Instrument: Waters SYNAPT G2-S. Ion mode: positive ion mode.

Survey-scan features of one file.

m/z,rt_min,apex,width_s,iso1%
870.540,6.44,3.5e5,12,44
854.566,6.44,2.0e5,12,47
536.165,6.49,1.1e5,12,-
732.553,6.59,2.1e6,9,32
770.509,6.59,3.3e5,9,40
754.534,6.59,2.0e5,9,39
651.534,6.65,7.9e4,12,45
836.543,6.65,6.3e4,17,48
623.503,6.70,2.2e6,11,38
786.503,6.70,3.6e5,11,39
802.477,6.70,1.8e5,11,-
313.273,6.70,4.7e4,11,-
367.264,6.70,2.6e4,11,-
782.569,6.75,1.8e7,11,62
764.522,6.75,7.0e6,11,41
627.535,6.75,2.6e6,11,40
804.551,6.75,1.5e6,11,38
820.524,6.75,1.3e6,11,38
184.073,6.75,7.2e5,11,4
341.304,6.75,2.2e5,11,19
909.546,6.75,9.8e4,11,50
761.451,6.75,4.9e4,11,41
125.000,6.75,2.6e4,14,-
269.227,6.75,2.1e4,14,-
86.097,6.75,2.0e4,14,-
653.547,6.82,2.8e4,14,-
683.501,6.82,2.3e4,17,-
808.585,6.88,2.0e6,14,47
846.541,6.88,3.8e5,14,41
830.566,6.88,2.2e5,14,45
790.537,6.93,1.6e6,12,39
649.518,6.93,5.3e5,12,38
577.519,6.93,7.2e4,12,40
820.585,6.93,2.4e4,12,-
603.533,6.98,4.0e4,12,-
758.570,7.03,1.5e7,15,-
759.573,7.03,1.3e7,12,26
780.551,7.03,3.1e6,12,42
796.524,7.03,2.4e6,15,41
184.073,7.03,1.4e6,9,4
597.485,7.03,8.9e4,12,-
721.478,7.03,8.6e4,15,37
737.450,7.03,8.2e4,15,39
125.000,7.03,4.5e4,9,-
86.097,7.03,3.5e4,9,-
834.599,7.03,3.0e4,15,49
98.984,7.03,2.5e4,12,-
496.340,7.03,2.3e4,20,-
864.513,7.03,2.1e4,15,68
812.543,7.13,2.7e4,17,49
784.585,7.18,5.9e6,14,43
605.314,7.18,1.3e6,11,28
822.541,7.18,7.2e5,14,39
806.566,7.18,5.3e5,14,40
708.263,7.18,2.3e5,14,32
820.584,7.18,1.3e5,14,48
735.274,7.18,3.3e4,14,-
763.469,7.18,3.0e4,14,-
740.522,7.23,1.5e6,11,37
599.503,7.23,6.9e5,11,36
313.273,7.23,1.5e5,11,-
766.538,7.41,5.6e5,12,38
625.518,7.41,2.3e5,12,39
846.540,7.41,1.1e5,12,43
339.289,7.41,6.4e4,12,-
830.565,7.41,5.3e4,12,52
788.520,7.41,4.1e4,12,48
804.492,7.41,1.7e4,12,-
629.550,7.46,2.6e5,9,40
685.516,7.46,2.7e4,12,-
784.585,7.51,1.1e7,9,52
822.541,7.51,1.4e6,12,40
806.567,7.51,1.2e6,9,42
716.522,7.51,6.0e5,12,35
575.503,7.51,3.9e5,12,36
184.074,7.51,2.1e5,12,-
746.569,7.51,1.3e5,12,42
763.466,7.51,5.6e4,12,43
738.503,7.51,4.8e4,12,-
747.493,7.51,4.1e4,18,-
874.554,7.51,2.8e4,18,-
651.533,7.51,1.8e4,12,-
784.528,7.56,5.2e4,15,-
749.528,7.56,2.1e4,12,-
810.600,7.71,3.9e5,14,45
742.538,7.71,1.7e5,14,43
601.518,7.71,1.4e5,14,38
848.555,7.71,9.5e4,14,48
832.582,7.71,5.0e4,14,48
796.584,7.71,4.1e4,14,-
764.519,7.71,1.9e4,14,-
766.537,7.94,7.6e4,12,42
625.519,7.94,3.8e4,12,43
772.585,8.04,1.1e5,12,42
810.540,8.04,3.1e4,12,45
794.568,8.04,1.7e4,9,45
742.538,8.09,4.2e4,12,-
601.518,8.09,3.6e4,12,-
629.549,8.14,2.5e4,14,-
872.556,8.19,4.3e5,11,48
784.585,8.19,1.4e5,14,46
810.601,8.19,6.3e4,14,45
731.605,8.19,4.2e4,14,-
834.601,8.27,3.5e6,11,47
856.582,8.27,2.8e5,11,49
750.542,8.27,1.8e4,11,-
734.570,8.32,1.4e6,14,39
772.525,8.32,1.7e5,14,39
756.550,8.32,1.2e5,9,39
1194.817,8.32,6.7e4,9,74
768.553,8.32,4.1e4,14,60
860.615,8.32,3.5e4,14,-
627.534,8.32,2.7e4,14,42
610.184,8.42,4.0e5,9,48
760.586,8.63,1.6e7,14,60
782.567,8.63,3.1e6,14,37
798.540,8.63,2.4e6,14,36
184.073,8.63,8.0e5,14,4
723.493,8.63,8.5e4,14,38
739.468,8.63,8.2e4,17,40
851.557,8.63,3.2e4,14,27
125.000,8.63,2.5e4,17,-
866.528,8.63,2.2e4,14,66
86.097,8.63,2.1e4,17,-
761.641,8.63,2.0e4,9,-
792.553,8.81,1.5e6,9,42
830.508,8.81,3.5e4,12,-
810.600,8.86,3.8e6,12,45
786.599,8.86,1.0e6,15,42
848.557,8.86,6.2e5,12,43
651.535,8.86,5.9e5,12,39
832.582,8.86,4.3e5,12,42
808.582,8.86,1.0e5,15,46
814.535,8.86,8.1e4,12,45
789.482,8.86,2.4e4,12,-
836.616,8.96,1.4e5,12,50
874.572,8.96,2.9e4,12,53
858.596,8.96,1.8e4,12,-
786.600,9.24,8.3e6,14,49
824.555,9.24,9.1e5,14,42
808.581,9.24,7.6e5,14,38
184.074,9.24,1.1e5,14,-
765.483,9.24,3.9e4,14,44
718.537,9.24,3.3e4,17,45
749.509,9.24,2.9e4,14,45
577.519,9.24,2.6e4,17,43
876.569,9.24,2.0e4,11,49
812.615,9.29,6.9e4,14,49
668.618,9.34,2.7e4,37,44
663.453,9.39,1.9e6,12,39
701.409,9.39,4.5e5,12,37
685.435,9.39,3.8e5,12,39
551.327,9.39,2.5e5,12,33
607.391,9.39,2.1e5,12,36
495.265,9.39,1.8e5,12,29
731.491,9.39,1.2e5,12,49
707.490,9.39,5.5e4,12,52
736.542,9.39,3.1e4,12,47
629.454,9.44,1.8e4,23,39
768.553,9.49,1.9e6,12,39
627.535,9.49,8.0e5,12,40
341.304,9.49,2.0e5,12,18
790.535,9.49,1.2e5,12,44
806.507,9.49,4.5e4,12,47
812.518,9.49,2.1e4,12,-
794.568,9.59,3.5e4,14,49
653.549,9.59,2.1e4,14,-
655.470,9.77,4.2e4,14,41
639.495,9.77,2.2e4,14,42
720.589,9.82,1.9e4,12,-
744.552,9.87,2.2e5,12,40
603.534,9.87,1.9e5,12,36
774.599,9.87,4.5e4,15,49
766.533,9.87,2.6e4,15,-
812.616,9.92,1.2e6,12,44
850.571,9.92,2.5e5,12,41
834.597,9.92,1.2e5,12,46
184.074,9.92,2.0e4,15,-
776.557,9.92,1.7e4,12,61
746.604,9.97,2.5e4,15,43
679.470,10.35,1.3e5,12,40
663.496,10.35,6.2e4,12,42
313.273,10.35,2.5e4,12,20
705.485,10.56,5.2e4,14,46
689.503,10.56,2.4e4,14,-
800.615,10.56,1.7e4,14,52
770.567,10.61,4.1e4,14,47
629.550,10.61,3.2e4,14,44
684.203,10.73,6.5e5,14,58
759.636,10.84,2.9e4,12,48
785.652,10.84,2.2e4,12,48
762.599,10.94,4.2e4,15,45
550.628,10.99,4.8e5,69,32
215.125,10.99,2.1e4,292,-
655.469,11.22,2.6e4,14,43
811.667,11.27,3.2e4,12,52
788.616,11.32,9.0e5,12,35
826.572,11.32,1.3e5,15,46
810.597,11.32,6.6e4,15,46
814.631,11.75,3.0e4,17,51
631.470,11.80,1.6e5,12,38
615.495,11.80,1.4e5,12,34
575.503,11.80,6.6e4,12,38
313.273,11.80,4.5e4,15,20
337.274,11.80,3.3e4,15,26
657.485,12.13,1.3e5,14,40
641.510,12.13,7.8e4,14,41
601.518,12.13,4.3e4,14,41
339.289,12.13,2.4e4,17,22
696.648,12.23,1.8e4,37,47
261.110,12.33,2.5e4,437,16
399.250,13.40,2.2e4,645,-
667.477,13.45,2.4e4,359,71
623.451,13.45,2.3e4,356,67
601.439,13.45,2.3e4,261,60
689.491,13.45,2.2e4,197,63
707.499,13.45,2.0e4,14,-
681.494,13.50,5.9e4,41,72
703.506,13.50,5.2e4,38,74
725.519,13.50,4.1e4,44,74
747.539,13.50,3.0e4,105,74
645.465,13.50,2.6e4,270,62
579.427,13.50,1.7e4,347,30
758.220,13.58,5.6e5,14,67
659.480,13.58,6.7e4,32,65
637.467,13.58,6.5e4,35,67
615.455,13.58,5.7e4,35,66
593.441,13.58,4.8e4,38,59
571.428,13.58,3.4e4,41,61
549.415,13.58,2.9e4,38,52
792.563,13.58,1.7e4,14,-
578.659,13.63,4.1e4,20,43
591.495,13.63,3.9e4,17,38
992.743,13.63,1.9e4,29,58
1080.796,13.63,1.8e4,29,65
948.717,13.63,1.7e4,32,57
1036.769,13.63,1.7e4,29,61
617.510,13.68,3.5e5,9,35
577.518,13.68,1.9e5,9,36
413.266,13.68,1.5e5,341,23
633.484,13.68,1.4e5,9,34
313.273,13.68,1.1e5,12,18
429.240,13.68,5.2e4,425,25
149.023,13.68,3.7e4,186,-
767.598,13.68,2.6e4,78,49
816.641,13.68,2.6e4,17,49
217.018,13.73,4.4e4,133,-
683.501,13.73,3.3e4,12,-
643.526,13.78,3.0e5,12,36
603.533,13.78,2.3e5,15,36
339.289,13.78,1.9e5,15,20
659.496,13.78,1.5e5,9,39
441.296,13.78,1.5e5,46,25
457.272,13.78,4.9e4,361,27
127.148,13.78,2.3e4,52,-
703.545,13.78,2.2e4,67,48
419.315,13.78,2.0e4,49,33
338.341,13.83,5.5e5,46,20
321.315,13.83,3.0e4,174,23
455.313,13.83,2.9e4,46,30
693.563,13.83,2.6e4,73,46
425.326,13.83,2.0e4,116,29
282.279,13.88,5.3e4,174,19
566.556,13.88,3.1e4,67,37
588.536,13.88,3.0e4,70,-
469.329,13.88,1.9e4,52,35
624.627,14.06,2.8e4,20,44
666.602,14.06,2.4e4,49,45
733.534,14.06,1.8e4,81,48
593.597,14.11,8.0e4,14,36
615.579,14.11,4.1e4,14,42
731.577,14.11,1.8e4,61,-
522.596,14.16,1.3e5,49,36
668.616,14.16,2.5e4,58,48
647.458,14.21,1.3e6,12,-
832.240,14.21,5.4e5,12,74
836.236,14.21,6.5e4,9,-
283.263,14.21,2.9e4,168,19
694.631,14.21,2.4e4,58,47
745.592,14.26,2.0e4,52,46
761.574,14.26,1.8e4,55,54
815.699,14.31,4.7e5,12,43
579.533,14.31,1.2e5,12,34
619.526,14.31,7.2e4,12,36
495.265,14.31,4.4e4,63,32
635.498,14.31,2.5e4,9,-
696.647,14.31,1.8e4,69,42
311.294,14.31,1.7e4,191,-
550.627,14.36,1.7e6,58,29
663.452,14.36,2.2e5,63,43
705.500,14.36,9.5e4,52,45
551.328,14.36,4.4e4,63,37
607.390,14.36,3.1e4,69,51
605.546,14.36,2.9e4,52,40
749.544,14.36,2.8e4,12,-
645.539,14.36,2.7e4,38,-
685.434,14.36,2.5e4,66,-
731.492,14.36,1.9e4,66,51
727.481,14.36,1.8e4,55,-
813.596,14.36,1.7e4,44,52
684.202,14.41,3.5e4,66,63
721.593,14.47,2.0e4,49,54
310.310,14.54,7.1e4,87,19
719.520,14.54,2.8e4,87,50
328.321,14.54,2.5e4,168,25
587.547,14.54,2.0e4,81,-
453.343,14.59,6.6e4,457,-
906.258,14.64,4.5e5,9,83
429.088,14.64,5.1e4,12,41
565.565,14.64,3.5e4,78,-
661.533,14.64,2.5e4,43,43
383.317,14.64,2.5e4,52,26
677.510,14.64,2.0e4,46,40
656.582,14.64,2.0e4,49,52
453.845,14.75,3.0e4,553,-
607.566,14.85,1.1e5,12,-
341.304,14.85,4.0e4,17,-
980.277,15.03,1.6e5,20,96
705.540,15.08,1.7e4,37,46
904.831,15.13,2.4e4,18,60
689.568,15.13,2.1e4,37,44
684.612,15.13,1.8e4,34,52
715.583,15.13,1.7e4,34,48
411.346,15.13,1.7e4,43,-
795.627,15.18,2.7e5,9,-
797.635,15.18,4.5e4,12,-
835.593,15.18,3.6e4,12,-
381.110,15.23,6.6e4,454,-
930.848,15.23,2.4e4,21,61
337.104,15.28,4.1e5,439,15
365.136,15.28,3.0e5,451,19
729.598,15.28,1.8e4,26,52
353.079,15.33,4.3e4,445,-
906.845,15.38,3.5e4,17,-
755.615,15.38,2.6e4,23,48
750.659,15.38,2.2e4,26,51
771.589,15.38,2.2e4,23,55
599.503,15.43,1.3e5,29,38
717.597,15.43,3.3e4,23,48
733.571,15.43,2.5e4,20,50
929.719,15.43,2.2e4,23,62
439.377,15.43,2.2e4,52,-
913.739,15.43,2.0e4,26,60
781.630,15.43,2.0e4,23,46
797.606,15.43,1.8e4,20,58
738.659,15.51,6.0e4,23,47
743.614,15.51,6.0e4,20,47
759.590,15.51,4.5e4,20,51
932.862,15.51,3.2e4,20,64
712.644,15.51,2.6e4,23,51
776.675,15.51,1.9e4,23,50
1128.316,15.56,3.3e5,9,111
764.674,15.56,1.2e5,20,48
769.630,15.56,9.7e4,20,52
785.605,15.56,8.3e4,20,49
533.529,15.56,5.5e4,24,37
958.878,15.56,2.2e4,17,-
507.513,15.61,3.4e4,24,-
731.613,15.61,2.6e4,23,50
726.659,15.61,2.6e4,23,51
747.587,15.61,1.8e4,23,51
790.690,15.66,9.2e4,21,51
892.737,15.66,9.2e4,12,61
757.631,15.66,8.5e4,18,49
795.646,15.66,6.9e4,18,50
773.604,15.66,6.4e4,18,48
913.667,15.66,6.2e4,12,58
811.620,15.66,5.7e4,18,51
963.683,15.66,5.2e4,12,-
897.693,15.66,5.1e4,12,59
943.755,15.66,4.5e4,12,-
948.715,15.66,2.9e4,9,-
928.664,15.66,2.1e4,181,36
918.754,15.71,3.1e5,12,57
939.682,15.71,1.9e5,12,58
923.710,15.71,1.4e5,12,61
752.675,15.71,1.1e5,18,46
519.441,15.71,5.9e4,38,36
479.409,15.71,2.0e4,41,34
837.636,15.71,1.9e4,21,67
778.690,15.76,2.1e5,15,49
783.646,15.76,1.5e5,15,46
944.768,15.76,1.2e5,12,63
799.620,15.76,1.1e5,18,47
481.425,15.76,7.0e4,41,-
965.699,15.76,6.8e4,15,62
949.724,15.76,5.4e4,12,-
816.705,15.76,3.6e4,21,57
663.628,15.76,3.4e4,23,47
821.662,15.76,2.3e4,21,54
934.877,15.76,1.9e4,15,-
507.440,15.81,1.4e5,35,30
740.675,15.81,1.0e5,17,49
809.662,15.81,8.4e4,17,51
745.630,15.81,8.3e4,17,44
868.737,15.81,6.9e4,23,63
825.635,15.81,6.3e4,17,56
761.603,15.81,5.5e4,17,44
842.719,15.81,4.7e4,18,56
873.694,15.81,4.2e4,23,57
